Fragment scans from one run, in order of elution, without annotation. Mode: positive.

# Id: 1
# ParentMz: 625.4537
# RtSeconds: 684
ProductMz  norm. int.
117.0905   68
157.1231   29
175.1329   74
233.1727   66
389.2506   60
409.2644   27
447.2886   100
505.3330   79
563.3728   50
621.4154   58

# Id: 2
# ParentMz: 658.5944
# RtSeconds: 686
ProductMz  norm. int.
93.0700    7
195.1226   7
309.2761   100
310.2793   12
311.2914   27
312.2951   6
319.1935   6
345.2408   5
655.5172   10
656.5092   7

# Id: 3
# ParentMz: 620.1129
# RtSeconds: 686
ProductMz  norm. int.
117.0887   9
175.1341   10
227.1990   100
228.1984   9
319.1857   8
367.2701   9
447.2891   10
505.3366   8
617.4691   9
618.4857   9

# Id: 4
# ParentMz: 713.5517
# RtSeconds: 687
ProductMz  norm. int.
227.2015   15
228.2042   10
280.2103   5
283.2599   6
323.2528   6
401.2310   7
709.5791   13
710.5984   16
711.5591   13
713.5525   100

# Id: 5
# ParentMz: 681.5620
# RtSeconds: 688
ProductMz  norm. int.
283.2624   5
284.2623   3
285.2679   4
337.1013   5
338.1075   2
365.1353   7
366.1410   3
401.2312   2
679.5436   14
681.5621   100

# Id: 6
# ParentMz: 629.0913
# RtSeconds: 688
ProductMz  norm. int.
186.1227   19
233.1720   23
283.2611   57
389.2501   33
447.2920   32
505.3352   40
563.3733   27
621.4165   27
626.5016   29
629.0913   100

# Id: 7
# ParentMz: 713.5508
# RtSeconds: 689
ProductMz  norm. int.
227.1989   13
283.2646   7
401.2325   6
643.4639   7
709.5814   14
710.5943   22
711.5275   14
711.5759   6
711.6165   6
713.5512   100

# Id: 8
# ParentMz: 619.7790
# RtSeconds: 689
ProductMz  norm. int.
117.0942   8
175.1333   7
227.1992   100
228.2041   12
291.2224   7
389.2495   10
447.2950   9
505.3353   7
563.3680   7
617.4746   21

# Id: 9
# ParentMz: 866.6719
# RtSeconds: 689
ProductMz  norm. int.
107.0762   9
207.1342   9
257.0438   9
283.2612   15
527.3769   8
863.6190   9
863.6666   23
864.6485   10
864.6809   10
866.6733   100

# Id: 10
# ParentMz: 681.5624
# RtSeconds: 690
ProductMz  norm. int.
283.2657   4
284.2641   7
285.2685   6
337.1038   5
365.1370   12
366.1407   3
401.2294   5
678.5348   3
679.5513   9
681.5623   100

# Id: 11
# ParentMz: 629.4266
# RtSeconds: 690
ProductMz  norm. int.
175.1335   27
186.1223   23
283.2619   100
389.2463   32
447.2914   46
505.3335   34
563.3749   29
621.4155   22
626.5012   29
629.4265   56

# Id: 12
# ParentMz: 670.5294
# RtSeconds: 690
ProductMz  norm. int.
151.1123   12
323.2556   13
383.2149   8
387.2490   17
389.2237   9
599.4683   10
600.4592   19
667.4856   12
668.4895   9
670.5294   100

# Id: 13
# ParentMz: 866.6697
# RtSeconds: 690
ProductMz  norm. int.
205.1945   11
226.9500   18
283.2637   17
365.1342   16
582.4296   12
862.6758   14
863.6838   13
864.6005   10
864.6616   14
866.6738   100

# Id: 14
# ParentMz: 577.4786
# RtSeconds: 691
ProductMz  norm. int.
105.0697   11
155.1091   12
227.1985   100
228.2011   22
269.2430   11
319.2260   10
321.2355   11
337.1037   11
575.4537   18
577.4763   41

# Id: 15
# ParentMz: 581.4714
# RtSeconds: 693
ProductMz  norm. int.
121.0955   3
183.1018   8
243.1379   3
273.1750   4
299.1599   20
327.2314   7
385.2991   6
517.3562   4
579.4920   7
581.4714   100

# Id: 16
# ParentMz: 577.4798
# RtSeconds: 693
ProductMz  norm. int.
133.0980   6
159.1176   9
183.1021   9
227.1989   100
228.2024   23
319.2229   16
321.2312   7
575.4191   7
575.4643   21
577.4787   23

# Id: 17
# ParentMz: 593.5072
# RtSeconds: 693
ProductMz  norm. int.
133.0996   5
177.1613   5
262.2501   6
284.2788   4
310.3101   4
311.2004   6
319.1588   5
341.2052   5
591.4907   26
593.5068   100

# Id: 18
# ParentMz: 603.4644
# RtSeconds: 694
ProductMz  norm. int.
263.1624   11
283.2628   23
291.1490   9
297.2793   20
319.1841   100
320.1878   35
365.1316   22
503.3949   10
555.4431   12
601.4818   32

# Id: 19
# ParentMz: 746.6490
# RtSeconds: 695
ProductMz  norm. int.
309.2777   100
310.2817   19
311.2922   23
678.5865   5
743.5678   6
744.5792   6
744.8439   6
746.6385   5

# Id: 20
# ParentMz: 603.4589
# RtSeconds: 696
ProductMz  norm. int.
177.1311   7
283.2681   6
289.1609   6
301.1699   6
319.1870   100
320.1907   19
320.2231   7
334.2163   7
601.4559   20
603.4576   39

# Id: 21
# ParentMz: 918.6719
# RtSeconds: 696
ProductMz  norm. int.
117.0919   100
157.1239   54
175.1303   95
523.3778   59
914.6449   54
915.6763   61
915.7336   54
916.6083   50
916.6928   40
918.6614   50

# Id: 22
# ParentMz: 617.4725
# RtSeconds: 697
ProductMz  norm. int.
87.0443    6
99.0785    7
227.1986   100
305.1689   6
307.1843   8
309.2773   17
311.2976   10
319.1877   18
320.1923   7
615.4634   6

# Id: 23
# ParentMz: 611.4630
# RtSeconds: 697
ProductMz  norm. int.
299.1606   80
300.1678   14
309.2788   73
327.1910   32
329.2055   15
609.3372   100
609.4240   20
609.4677   16
609.4926   17
611.4597   71

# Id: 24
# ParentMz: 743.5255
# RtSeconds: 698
ProductMz  norm. int.
157.1164   10
175.1320   25
183.2168   11
233.1754   26
309.2782   100
397.3821   10
447.2817   15
505.3364   15
621.4227   10
741.5714   18

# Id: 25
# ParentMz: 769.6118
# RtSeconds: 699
ProductMz  norm. int.
184.0718   24
227.1964   19
283.2653   13
284.2679   17
421.3456   12
471.3084   11
766.5977   28
767.5950   72
767.6584   18
769.6132   100

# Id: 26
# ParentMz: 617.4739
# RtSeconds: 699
ProductMz  norm. int.
227.1988   100
309.2760   13
311.2897   11
317.1734   6
319.1902   14
615.4456   5
615.5039   5
617.4675   10

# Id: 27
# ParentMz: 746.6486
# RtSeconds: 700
ProductMz  norm. int.
184.0728   7
309.2773   100
310.2799   20
311.2913   12
744.5780   5
746.6481   8

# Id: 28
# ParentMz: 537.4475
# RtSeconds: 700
ProductMz  norm. int.
209.0421   6
226.9538   8
250.2588   8
254.2764   6
262.2489   17
263.2544   6
500.4823   6
501.4653   6
534.4913   10
537.4509   100

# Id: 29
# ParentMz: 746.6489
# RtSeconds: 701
ProductMz  norm. int.
309.2791   100
310.2814   32
311.2909   14
409.2578   6
447.2912   5
676.5793   6
743.5726   8
744.5775   7
744.8463   12
746.6436   9

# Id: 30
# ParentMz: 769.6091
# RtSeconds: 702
ProductMz  norm. int.
97.0727    11
283.2625   16
453.3016   11
495.3577   12
601.4951   10
765.6707   11
766.5629   19
766.6118   27
767.5974   56
769.6130   100

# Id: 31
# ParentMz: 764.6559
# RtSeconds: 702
ProductMz  norm. int.
133.0857   13
283.2602   100
284.2606   12
307.2655   9
325.2718   7
367.2105   9
761.5650   20
761.6074   11
762.5607   7
762.6157   14

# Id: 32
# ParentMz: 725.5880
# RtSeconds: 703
ProductMz  norm. int.
228.2022   11
283.2794   7
284.2628   7
349.2448   6
411.3546   8
413.2660   6
722.4971   6
722.6105   9
723.5564   26
725.5893   100

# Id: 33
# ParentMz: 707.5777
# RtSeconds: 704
ProductMz  norm. int.
227.1992   15
228.2041   3
309.2759   4
310.2834   5
311.2908   21
312.2919   4
365.1342   13
366.1366   4
705.6158   3
707.5784   100

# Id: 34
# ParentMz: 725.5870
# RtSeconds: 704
ProductMz  norm. int.
226.9485   7
227.2057   7
284.2649   11
287.1990   8
397.2670   9
411.2870   15
411.3686   7
723.5007   9
723.5636   20
725.5873   100

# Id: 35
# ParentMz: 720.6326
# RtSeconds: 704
ProductMz  norm. int.
175.1351   4
217.1220   4
239.1596   5
263.2343   4
283.2610   100
284.2634   24
411.3582   6
435.2811   4
437.2945   4
717.5341   5

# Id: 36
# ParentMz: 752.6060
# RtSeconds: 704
ProductMz  norm. int.
107.0849   8
311.2809   6
312.2889   9
346.1970   6
409.3921   6
472.2668   7
749.6021   16
749.6472   8
750.6021   8
752.6082   100

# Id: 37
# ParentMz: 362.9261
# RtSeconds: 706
ProductMz  norm. int.
90.9791    47
93.0605    22
105.0332   100
158.9641   36
163.0536   22
163.0727   52
210.1550   21
226.9447   23
342.0962   21
361.2459   20

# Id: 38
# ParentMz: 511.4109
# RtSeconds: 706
ProductMz  norm. int.
121.1013   7
227.1400   100
240.2681   20
375.1625   5
422.4731   14
511.4109   38

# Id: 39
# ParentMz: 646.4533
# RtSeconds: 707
ProductMz  norm. int.
115.0747   39
117.0926   66
175.1331   60
233.1756   55
244.1679   36
389.2479   45
447.2897   100
505.3316   67
621.4146   55
643.4814   44

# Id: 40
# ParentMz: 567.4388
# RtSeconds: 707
ProductMz  norm. int.
81.0709    6
148.1192   6
282.2786   8
283.1665   100
284.1727   20
285.1808   11
310.3100   10
311.1946   6
565.4868   6
567.4401   34

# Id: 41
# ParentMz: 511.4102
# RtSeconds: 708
ProductMz  norm. int.
147.1157   4
227.1403   100
228.1437   14
240.2670   8
422.4702   9
511.4086   47

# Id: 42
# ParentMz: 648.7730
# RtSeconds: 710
ProductMz  norm. int.
233.1733   30
337.1036   53
380.2460   38
389.2476   38
447.2925   90
505.3332   27
563.3777   45
621.4177   36
622.4183   27
648.7740   100

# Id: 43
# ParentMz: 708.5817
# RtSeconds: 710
ProductMz  norm. int.
119.0875   10
158.9664   7
235.1772   7
310.2863   9
311.2918   8
365.1342   38
427.2034   8
451.2810   6
645.4404   6
708.5846   100

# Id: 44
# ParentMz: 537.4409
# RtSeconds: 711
ProductMz  norm. int.
133.0769   3
155.0707   3
159.1160   3
205.1093   2
227.1415   10
267.2003   2
281.2943   3
282.2787   8
310.8144   2
537.4457   100

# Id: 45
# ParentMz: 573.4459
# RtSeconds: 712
ProductMz  norm. int.
101.0463   7
227.2000   100
233.1143   46
261.1443   11
262.1493   8
263.1620   10
287.1616   7
291.1915   17
311.3016   13
573.4432   39

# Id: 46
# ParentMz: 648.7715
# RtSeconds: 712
ProductMz  norm. int.
117.0905   38
186.1222   52
233.1715   41
337.1024   84
438.2831   55
447.2922   88
505.3319   48
563.3736   47
621.4181   40
648.7756   100

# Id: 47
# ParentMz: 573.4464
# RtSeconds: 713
ProductMz  norm. int.
125.0567   6
227.1997   100
233.1143   14
234.1141   6
261.1502   6
283.2655   6
291.1903   20
337.1018   5
571.4318   7
573.4454   57

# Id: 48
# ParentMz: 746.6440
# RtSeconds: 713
ProductMz  norm. int.
309.2780   100
310.2751   32
311.2866   30
337.0963   19
467.3065   22
676.5911   34
737.5031   17
743.5694   26
744.5861   20
744.8406   70

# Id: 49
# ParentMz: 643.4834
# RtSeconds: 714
ProductMz  norm. int.
117.0902   92
157.1217   53
175.1321   79
233.1739   92
291.2157   76
389.2494   67
447.2920   100
505.3329   80
563.3757   66
621.4160   71

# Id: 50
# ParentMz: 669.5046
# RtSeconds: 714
ProductMz  norm. int.
281.1379   25
325.2047   22
365.1376   25
385.2328   100
387.2464   35
648.4349   33
666.5516   19
666.5760   24
667.5691   19
669.5045   62

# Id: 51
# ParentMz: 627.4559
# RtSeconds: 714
ProductMz  norm. int.
123.0811   11
309.2793   12
317.1687   17
325.1952   19
371.2556   24
447.2993   11
471.3810   100
473.3859   15
513.3871   24
625.4929   61

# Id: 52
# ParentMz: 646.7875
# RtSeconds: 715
ProductMz  norm. int.
117.0906   61
157.1220   40
175.1320   73
186.1230   57
233.1727   60
389.2512   55
447.2890   100
505.3326   78
563.3738   75
621.4158   58

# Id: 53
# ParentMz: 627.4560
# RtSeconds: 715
ProductMz  norm. int.
151.1091   30
217.1260   22
283.2629   20
317.1690   16
347.2256   17
371.2583   18
471.3796   79
472.3860   52
513.3956   31
625.4962   100

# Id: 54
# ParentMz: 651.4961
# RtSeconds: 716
ProductMz  norm. int.
337.1032   34
338.1080   7
367.2200   13
371.2324   4
648.1070   41
648.4400   100
648.7723   67
649.1063   28
649.4498   7
651.5030   12

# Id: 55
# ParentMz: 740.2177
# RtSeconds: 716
ProductMz  norm. int.
117.0887   38
157.1216   50
175.1318   100
233.1740   48
291.2140   38
389.2505   45
447.2946   34
679.4717   34
737.5732   32
738.5862   38

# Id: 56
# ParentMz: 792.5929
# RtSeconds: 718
ProductMz  norm. int.
124.1202   3
184.0740   4
297.2578   4
309.2798   7
311.2909   3
318.2189   3
554.3848   3
581.4598   3
790.5983   5
792.5943   100

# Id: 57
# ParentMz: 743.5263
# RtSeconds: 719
ProductMz  norm. int.
117.0916   100
157.1235   74
175.1330   100
186.1215   65
233.1733   93
309.2746   74
563.3779   67
621.4283   68
737.4986   82
741.5531   69

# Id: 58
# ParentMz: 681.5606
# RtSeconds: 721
ProductMz  norm. int.
283.2619   21
284.2665   12
337.1064   15
365.1367   27
366.1403   13
395.2592   9
396.2530   9
397.2743   13
679.5431   24
681.5629   100

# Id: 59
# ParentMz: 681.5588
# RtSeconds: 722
ProductMz  norm. int.
119.0867   10
283.2615   32
284.2635   14
337.1015   22
365.1349   63
366.1370   16
395.2573   27
397.2652   16
679.5304   42
681.5618   100

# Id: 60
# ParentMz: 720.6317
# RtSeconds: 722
ProductMz  norm. int.
283.2626   100
284.2605   37
309.2704   11
311.2922   20
351.1956   12
437.3071   12
548.3870   12
717.5381   15
718.8068   11
720.6346   15

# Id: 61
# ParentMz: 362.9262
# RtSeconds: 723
ProductMz  norm. int.
90.9786    60
105.0329   100
111.0960   19
158.9633   67
163.0719   35
163.0968   21
164.0781   72
181.1176   19
243.1011   59
244.1124   23

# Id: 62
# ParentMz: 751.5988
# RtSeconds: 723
ProductMz  norm. int.
100.1115   12
117.0884   12
133.0848   13
207.1400   11
309.2723   20
311.2921   14
748.5851   21
749.5186   13
749.5998   16
751.6086   100

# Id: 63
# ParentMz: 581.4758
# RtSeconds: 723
ProductMz  norm. int.
147.0831   9
158.9624   9
175.1501   8
205.1953   8
228.1975   13
250.2442   13
262.2516   8
282.3222   13
339.1048   8
581.4776   100

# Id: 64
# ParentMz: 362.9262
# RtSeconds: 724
ProductMz  norm. int.
91.0611    17
105.0362   69
151.1224   21
158.9660   40
163.0759   100
164.0751   22
226.9498   22
243.0924   52
257.1977   17
315.2361   22

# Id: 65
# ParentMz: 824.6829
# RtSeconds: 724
ProductMz  norm. int.
124.0866   11
255.2307   100
256.2379   13
297.2763   13
821.6319   13
822.2351   16
822.5594   24
822.6623   13
822.9135   14
824.6802   24

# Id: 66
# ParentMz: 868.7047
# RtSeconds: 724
ProductMz  norm. int.
91.0558    11
255.2308   100
256.2332   21
283.2631   12
457.3571   11
565.4260   11
864.6418   14
865.6785   35
866.6707   76
868.7028   59

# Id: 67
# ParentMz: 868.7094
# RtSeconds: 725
ProductMz  norm. int.
133.0890   13
221.1334   11
226.9494   15
255.2330   100
256.2346   11
430.9222   14
710.6609   14
865.6938   23
866.6782   52
868.7029   68

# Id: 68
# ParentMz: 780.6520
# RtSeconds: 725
ProductMz  norm. int.
173.1165   15
175.1335   18
176.1392   14
233.1697   18
255.2305   33
283.2647   18
777.5882   25
778.5679   18
778.6801   27
780.6567   100

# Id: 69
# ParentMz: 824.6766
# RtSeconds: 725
ProductMz  norm. int.
141.1640   17
255.2306   100
277.2115   15
283.2631   19
554.3638   20
822.2330   16
822.6434   19
822.7037   19
822.9004   19
824.6819   34

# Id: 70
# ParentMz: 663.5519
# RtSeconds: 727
ProductMz  norm. int.
115.0736   4
163.0755   2
309.2770   6
310.2843   3
311.2924   13
409.2634   3
447.2999   2
619.3975   2
661.4935   2
663.5505   100

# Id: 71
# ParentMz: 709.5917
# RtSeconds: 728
ProductMz  norm. int.
87.0470    8
173.1268   9
337.1028   8
365.1377   46
366.1483   10
387.2581   9
454.3078   12
707.4780   12
707.5826   100
709.5846   73

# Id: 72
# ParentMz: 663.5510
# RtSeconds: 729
ProductMz  norm. int.
115.0767   4
117.0937   3
309.2794   4
310.2826   5
311.2938   10
389.2667   2
445.2770   2
563.3809   4
661.5075   2
663.5516   100

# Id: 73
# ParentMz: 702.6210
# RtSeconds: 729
ProductMz  norm. int.
271.2615   5
309.2779   100
310.2799   13
311.2905   20
365.1416   5
699.4572   5
699.5443   15
700.5649   10
700.6270   5
702.6290   8

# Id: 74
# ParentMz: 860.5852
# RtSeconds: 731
ProductMz  norm. int.
117.0929   7
175.1351   9
371.2351   8
792.5995   100
793.5967   42
794.6000   10
796.5355   9
857.6364   9
858.6290   11
858.6719   7

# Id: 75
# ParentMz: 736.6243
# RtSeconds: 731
ProductMz  norm. int.
133.0858   16
151.1077   13
255.2306   100
256.2328   23
283.2714   13
284.2638   13
297.2763   13
453.2982   30
454.3062   25
733.5554   13

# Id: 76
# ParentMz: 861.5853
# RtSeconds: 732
ProductMz  norm. int.
133.0982   6
261.2155   7
331.1786   8
369.2503   6
425.3757   7
438.2839   7
792.5945   100
793.5964   40
794.6110   22
859.6069   8

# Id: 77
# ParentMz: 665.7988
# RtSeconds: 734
ProductMz  norm. int.
115.0790   7
117.0911   8
175.1319   15
233.1757   11
438.2855   6
447.2954   8
505.3306   9
563.3748   7
621.4277   7
663.5529   100

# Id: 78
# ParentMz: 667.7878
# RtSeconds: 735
ProductMz  norm. int.
115.0769   23
117.0899   15
389.2490   29
447.2997   18
505.3304   24
511.4128   17
621.4221   25
664.5552   49
665.5612   100
667.7877   87

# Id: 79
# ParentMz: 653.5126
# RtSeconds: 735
ProductMz  norm. int.
309.2793   21
337.1041   100
338.1034   33
341.2047   12
369.2439   33
370.2455   13
395.2545   14
397.2792   13
417.2428   13
651.5279   19

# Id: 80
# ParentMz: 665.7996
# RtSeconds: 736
ProductMz  norm. int.
117.0911   14
157.1198   7
175.1303   12
233.1725   10
291.2158   8
389.2467   10
447.2929   10
505.3327   9
563.3713   10
663.5506   100

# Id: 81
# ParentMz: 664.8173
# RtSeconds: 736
ProductMz  norm. int.
115.0756   54
117.0905   71
157.1213   60
175.1313   94
233.1733   52
389.2528   68
409.2653   49
447.2924   87
563.3781   100
621.4138   73

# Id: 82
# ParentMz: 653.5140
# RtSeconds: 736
ProductMz  norm. int.
309.2763   11
337.1021   100
338.1145   10
358.2231   7
367.2228   8
369.2407   32
371.2602   7
438.2839   8
651.4362   9
651.5491   19

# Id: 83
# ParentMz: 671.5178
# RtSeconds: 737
ProductMz  norm. int.
263.1286   26
281.1372   37
385.2355   30
387.2512   100
602.5056   19
667.7853   55
668.1191   35
668.4563   58
669.5225   26
671.5228   79

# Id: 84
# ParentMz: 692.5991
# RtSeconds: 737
ProductMz  norm. int.
133.1018   9
255.2294   100
283.2608   28
284.2698   12
293.1791   11
297.2737   10
467.3202   11
667.4398   12
689.5449   14
690.5292   9

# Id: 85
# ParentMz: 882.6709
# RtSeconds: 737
ProductMz  norm. int.
147.1148   12
279.2333   11
335.2115   12
470.3883   11
543.4414   11
569.4490   12
747.5714   11
879.6622   24
880.6631   35
882.6626   100

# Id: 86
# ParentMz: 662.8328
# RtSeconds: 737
ProductMz  norm. int.
117.0907   81
175.1308   59
233.1731   60
309.2765   77
310.2790   72
311.2906   100
389.2547   53
447.2922   64
563.3810   52
621.4178   52

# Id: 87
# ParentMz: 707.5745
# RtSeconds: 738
ProductMz  norm. int.
262.2484   12
268.1588   11
309.2763   10
311.2894   31
365.1338   76
366.1447   14
453.2966   27
705.4780   12
705.5797   19
707.5806   100

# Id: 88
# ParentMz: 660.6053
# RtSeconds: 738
ProductMz  norm. int.
115.0746   7
117.0916   5
233.1717   10
309.2765   100
310.2809   16
311.2943   20
563.3760   6

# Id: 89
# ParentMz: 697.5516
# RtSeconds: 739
ProductMz  norm. int.
256.2329   11
267.1542   12
369.3549   11
383.2155   19
411.2421   12
631.4606   30
632.4706   18
695.5139   11
695.5809   61
697.5588   100

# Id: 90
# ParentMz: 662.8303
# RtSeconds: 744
ProductMz  norm. int.
117.0909   61
157.1212   38
175.1318   100
186.1216   35
215.1433   47
233.1741   70
389.2512   54
447.2896   82
505.3301   50
621.4195   48

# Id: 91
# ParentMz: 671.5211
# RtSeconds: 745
ProductMz  norm. int.
309.2749   11
387.2492   100
388.2517   12
667.7852   55
668.1281   37
668.4534   47
668.7969   15
669.1214   11
669.5196   10
671.5205   42

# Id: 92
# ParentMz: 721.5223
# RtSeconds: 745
ProductMz  norm. int.
153.1259   11
163.1088   12
309.2751   15
311.2822   19
367.1351   12
497.2720   17
609.3943   38
667.4520   21
719.5563   21
721.5231   100

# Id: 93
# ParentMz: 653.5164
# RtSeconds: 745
ProductMz  norm. int.
311.1962   9
337.1049   100
338.1082   30
343.2204   8
369.2379   56
370.2385   14
371.2462   7
397.2673   9
438.2915   7
651.5479   37

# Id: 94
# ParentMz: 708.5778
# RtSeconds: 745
ProductMz  norm. int.
117.0873   18
249.1506   20
296.2614   18
311.2895   22
361.2332   28
365.1381   100
366.1474   37
639.4955   44
667.4584   16
708.5784   45

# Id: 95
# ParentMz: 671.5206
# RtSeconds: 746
ProductMz  norm. int.
387.2495   100
388.2524   21
389.2555   8
555.4348   7
667.7858   65
668.1288   51
668.4557   45
668.7908   24
669.5128   7
671.5195   52

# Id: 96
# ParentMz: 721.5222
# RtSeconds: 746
ProductMz  norm. int.
207.1385   13
283.2550   18
309.2766   13
463.3201   13
497.2682   13
609.3989   21
610.3969   18
719.5563   14
719.6015   11
721.5170   100

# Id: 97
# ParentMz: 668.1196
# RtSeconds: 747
ProductMz  norm. int.
380.2448   32
389.2524   40
409.2658   33
438.2887   31
447.2928   55
505.3300   48
563.3792   34
621.4159   37
665.5607   32
668.1216   100

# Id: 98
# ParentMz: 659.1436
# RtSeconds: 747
ProductMz  norm. int.
117.0905   9
157.1224   12
175.1331   17
233.1720   13
309.2773   100
310.2812   30
311.2941   14
505.3273   8
563.3804   9
657.5145   18

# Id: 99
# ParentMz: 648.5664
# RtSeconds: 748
ProductMz  norm. int.
205.1994   10
207.1320   13
239.1524   10
255.2302   100
256.2415   22
257.2359   11
283.2598   16
297.2762   10
337.1051   87
395.2969   9

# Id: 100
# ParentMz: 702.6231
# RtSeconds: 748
ProductMz  norm. int.
283.2563   13
309.2780   100
310.2825   31
311.2902   18
362.9283   14
365.1300   17
496.3050   12
699.5585   36
700.5445   46
702.6206   37

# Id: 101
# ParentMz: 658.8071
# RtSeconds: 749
ProductMz  norm. int.
117.0899   23
175.1315   35
233.1714   21
309.2771   100
310.2793   16
311.2903   22
343.2222   16
389.2472   11
447.2948   11
505.3348   11

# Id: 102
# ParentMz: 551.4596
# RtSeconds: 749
ProductMz  norm. int.
131.0838   6
139.0750   6
149.0621   6
163.1115   7
205.1535   9
227.1307   5
309.2774   6
505.4486   6
549.4792   25
551.4603   100

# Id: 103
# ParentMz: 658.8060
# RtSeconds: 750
ProductMz  norm. int.
115.0741   16
117.0902   24
175.1328   34
233.1723   38
291.2162   15
309.2785   100
310.2811   20
311.2920   35
505.3291   16
656.5276   14

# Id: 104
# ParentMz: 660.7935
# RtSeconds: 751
ProductMz  norm. int.
117.0906   53
157.1215   41
175.1318   100
233.1762   70
309.2779   79
389.2518   30
447.2938   45
505.3340   37
563.3718   41
621.4155   41

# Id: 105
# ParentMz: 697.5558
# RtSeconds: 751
ProductMz  norm. int.
141.0885   7
283.2679   6
383.2216   5
385.2318   9
411.2574   9
631.4771   13
635.5024   6
694.5854   6
695.5620   15
697.5563   100

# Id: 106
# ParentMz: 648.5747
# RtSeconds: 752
ProductMz  norm. int.
79.0646    7
175.1296   6
255.2314   94
256.2351   15
283.2689   9
319.1830   8
337.1049   100
338.1043   11
438.3075   7
646.5042   9

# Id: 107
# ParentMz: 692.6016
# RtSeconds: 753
ProductMz  norm. int.
133.0866   6
145.0992   6
255.2285   100
256.2346   21
283.2612   13
297.2823   6
309.2711   7
667.4546   26
667.7952   10
668.1228   12

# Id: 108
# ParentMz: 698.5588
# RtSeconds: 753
ProductMz  norm. int.
207.1407   10
309.2773   16
383.2197   12
631.4630   10
635.4897   9
636.5035   10
695.5107   18
695.5691   35
696.5568   25
698.5609   100

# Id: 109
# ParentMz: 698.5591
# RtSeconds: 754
ProductMz  norm. int.
88.0534    15
283.2583   22
307.2661   15
383.2926   17
401.2229   18
441.2550   21
695.5597   39
696.5357   34
696.5794   64
698.5552   100

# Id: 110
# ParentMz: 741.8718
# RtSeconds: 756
ProductMz  norm. int.
117.0900   68
157.1026   26
233.1720   30
397.3826   32
447.2952   34
679.4613   38
738.5840   49
738.6379   50
739.5881   100
739.6413   29

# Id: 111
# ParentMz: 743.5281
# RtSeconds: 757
ProductMz  norm. int.
175.1324   11
233.1713   19
307.2364   10
307.2627   17
563.3787   13
677.4421   12
680.4561   12
739.5897   18
740.5994   17
741.5776   100

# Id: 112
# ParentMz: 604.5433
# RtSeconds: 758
ProductMz  norm. int.
133.1025   17
177.1281   26
203.1443   12
207.0991   24
255.2307   100
256.2346   17
283.2586   30
365.1356   23
365.1732   13
467.7976   11

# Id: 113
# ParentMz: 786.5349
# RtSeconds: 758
ProductMz  norm. int.
124.0874   100
135.1167   10
184.0704   28
271.2444   7
310.2853   9
667.8157   8
783.5797   18
783.6737   7
784.5262   7
784.5938   25

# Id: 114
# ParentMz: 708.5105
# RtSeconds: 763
ProductMz  norm. int.
365.1364   39
366.1389   29
495.2682   61
551.3288   75
552.3348   24
607.3906   100
608.3917   54
609.4055   22
663.4572   90
706.5739   23

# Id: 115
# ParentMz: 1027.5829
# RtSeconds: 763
ProductMz  norm. int.
226.9514   10
365.1352   100
366.1411   22
685.4167   5

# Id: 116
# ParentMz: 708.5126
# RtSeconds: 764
ProductMz  norm. int.
365.1324   79
495.2642   40
551.3243   100
552.3232   21
607.3937   68
608.3887   42
663.4524   61
664.4564   22
705.5636   34
706.6299   25

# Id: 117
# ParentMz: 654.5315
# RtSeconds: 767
ProductMz  norm. int.
283.2618   40
307.2022   19
309.2703   19
337.1057   76
338.1088   32
369.2391   14
371.2559   14
651.5503   18
652.5475   21
654.5345   100

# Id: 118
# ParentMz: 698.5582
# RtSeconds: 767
ProductMz  norm. int.
131.1731   12
307.2580   26
308.2658   15
361.2301   13
385.2362   15
695.5220   21
695.5733   45
695.6743   14
696.5853   38
698.5587   100

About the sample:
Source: Homo sapiens
MS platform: maXis
Study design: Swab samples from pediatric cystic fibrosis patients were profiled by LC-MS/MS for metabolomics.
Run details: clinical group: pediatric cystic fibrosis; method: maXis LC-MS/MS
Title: Pediatric CF samples
Accession: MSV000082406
